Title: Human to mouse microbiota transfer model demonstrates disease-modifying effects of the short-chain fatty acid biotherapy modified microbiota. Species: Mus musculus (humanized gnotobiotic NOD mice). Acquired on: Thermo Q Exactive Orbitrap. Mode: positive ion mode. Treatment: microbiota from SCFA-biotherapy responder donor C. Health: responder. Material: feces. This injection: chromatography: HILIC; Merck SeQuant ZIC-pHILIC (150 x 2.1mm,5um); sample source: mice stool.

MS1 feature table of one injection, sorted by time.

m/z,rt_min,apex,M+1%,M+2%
305.1502,9.88,1.2e6,-,-
318.1545,9.88,1.2e6,-,-
358.1977,9.88,1.2e6,-,-
233.0927,9.88,1.1e6,-,-
161.0923,9.90,2.7e6,-,-
439.1726,9.90,1.2e6,-,-
425.2399,9.90,1.2e6,-,-
187.0912,9.90,1.1e6,-,-
227.1121,9.91,2.3e6,-,-
202.0716,9.91,1.2e6,-,-
277.1179,9.93,2.7e6,-,-
332.1715,9.93,2.4e6,-,-
369.1655,9.93,2.2e6,-,-
126.0663,9.93,1.4e6,-,-
338.1224,9.93,1.1e6,-,-
426.2242,9.94,5.3e6,26,-
129.1049,9.94,3.7e6,-,-
397.1611,9.94,1.2e6,-,-
207.0798,9.94,1.1e6,-,-
358.1624,9.96,4.3e6,-,-
167.0822,9.96,3.7e6,-,-
208.0832,9.96,1.8e6,-,-
149.0600,9.96,1.4e6,-,-
178.0710,9.96,1.3e6,-,-
202.1189,9.96,1.3e6,-,-
209.1290,9.96,1.3e6,-,-
265.1302,9.96,1.3e6,-,-
333.1161,9.96,1.2e6,-,-
306.1552,9.96,1.1e6,-,-
294.1195,9.97,3.0e6,-,-
320.1339,9.97,1.5e6,-,-
291.1195,9.97,1.5e6,-,-
274.1651,9.97,1.1e6,-,-
190.0980,9.99,5.5e6,-,-
270.1094,9.99,4.4e6,-,-
541.3394,9.99,3.6e6,34,-
381.1659,9.99,1.8e6,-,-
332.1338,9.99,1.4e6,-,-
291.1340,9.99,1.2e6,-,-
211.0714,9.99,1.2e6,-,-
